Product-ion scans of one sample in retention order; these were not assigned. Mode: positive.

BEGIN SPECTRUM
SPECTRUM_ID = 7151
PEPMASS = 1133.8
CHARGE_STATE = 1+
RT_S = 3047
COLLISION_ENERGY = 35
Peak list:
1102.6 [43]
1101.5 [100]
1044.5 [2]
1043.5 [3]
END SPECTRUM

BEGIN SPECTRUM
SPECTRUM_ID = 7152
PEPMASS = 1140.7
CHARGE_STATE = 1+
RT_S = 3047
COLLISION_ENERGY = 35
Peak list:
1124.8 [3]
1123.7 [7]
1122.7 [28]
1121.6 [36]
1111.7 [3]
1084.6 [7]
1083.7 [27]
1082.7 [62]
1081.7 [100]
1054.6 [2]
1053.7 [5]
1011.9 [3]
1010.6 [6]
915.7 [2]
END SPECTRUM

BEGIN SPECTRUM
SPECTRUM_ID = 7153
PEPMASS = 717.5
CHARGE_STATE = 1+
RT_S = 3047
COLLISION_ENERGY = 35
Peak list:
577.6 [8]
576.5 [39]
575.5 [100]
573.5 [4]
END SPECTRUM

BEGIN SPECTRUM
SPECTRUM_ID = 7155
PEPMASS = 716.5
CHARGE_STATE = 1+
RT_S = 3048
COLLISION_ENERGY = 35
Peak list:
576.5 [31]
575.5 [100]
573.4 [5]
END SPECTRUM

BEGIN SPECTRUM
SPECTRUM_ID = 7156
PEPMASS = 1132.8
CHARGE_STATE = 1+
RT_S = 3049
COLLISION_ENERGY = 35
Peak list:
1102.5 [4]
1101.4 [100]
1043.7 [3]
665.5 [4]
END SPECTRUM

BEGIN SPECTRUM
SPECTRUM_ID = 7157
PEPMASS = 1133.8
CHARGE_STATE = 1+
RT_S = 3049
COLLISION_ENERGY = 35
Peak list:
1102.5 [47]
1101.5 [100]
1044.4 [3]
1043.5 [2]
665.2 [2]
END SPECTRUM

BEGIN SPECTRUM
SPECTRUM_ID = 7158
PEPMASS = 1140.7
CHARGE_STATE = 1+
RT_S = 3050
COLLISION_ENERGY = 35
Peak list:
1123.6 [9]
1122.7 [25]
1121.7 [41]
1084.7 [6]
1083.7 [25]
1082.7 [56]
1081.6 [100]
1053.7 [4]
1010.6 [5]
END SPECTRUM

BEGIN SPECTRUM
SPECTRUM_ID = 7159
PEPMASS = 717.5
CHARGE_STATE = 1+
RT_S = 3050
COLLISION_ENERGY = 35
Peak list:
577.6 [6]
576.5 [36]
575.5 [100]
573.5 [4]
END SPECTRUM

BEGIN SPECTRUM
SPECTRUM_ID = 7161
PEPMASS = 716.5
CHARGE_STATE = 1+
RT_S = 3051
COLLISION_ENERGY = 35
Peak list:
576.6 [34]
575.5 [100]
573.6 [7]
END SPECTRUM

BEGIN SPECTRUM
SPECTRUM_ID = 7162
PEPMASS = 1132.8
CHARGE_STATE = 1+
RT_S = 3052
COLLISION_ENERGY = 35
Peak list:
1102.5 [3]
1101.5 [100]
1043.3 [4]
665.4 [3]
END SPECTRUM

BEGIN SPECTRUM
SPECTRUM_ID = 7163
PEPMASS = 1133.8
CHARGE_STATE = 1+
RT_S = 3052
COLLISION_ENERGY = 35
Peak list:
1102.5 [52]
1101.5 [100]
1043.5 [4]
END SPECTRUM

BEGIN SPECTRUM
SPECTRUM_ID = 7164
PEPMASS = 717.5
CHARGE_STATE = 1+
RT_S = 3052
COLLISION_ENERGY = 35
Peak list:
577.5 [7]
576.6 [43]
575.6 [100]
574.9 [10]
573.5 [5]
END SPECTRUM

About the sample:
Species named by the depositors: Glycine max
Mass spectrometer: LTQ-FT (Thermo Fisher Scientific)
Sample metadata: tissue: green seed; cultivar: Tanbakuro; organism: Glycine max
Data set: Comparison of seed metabolites among soybean varieties
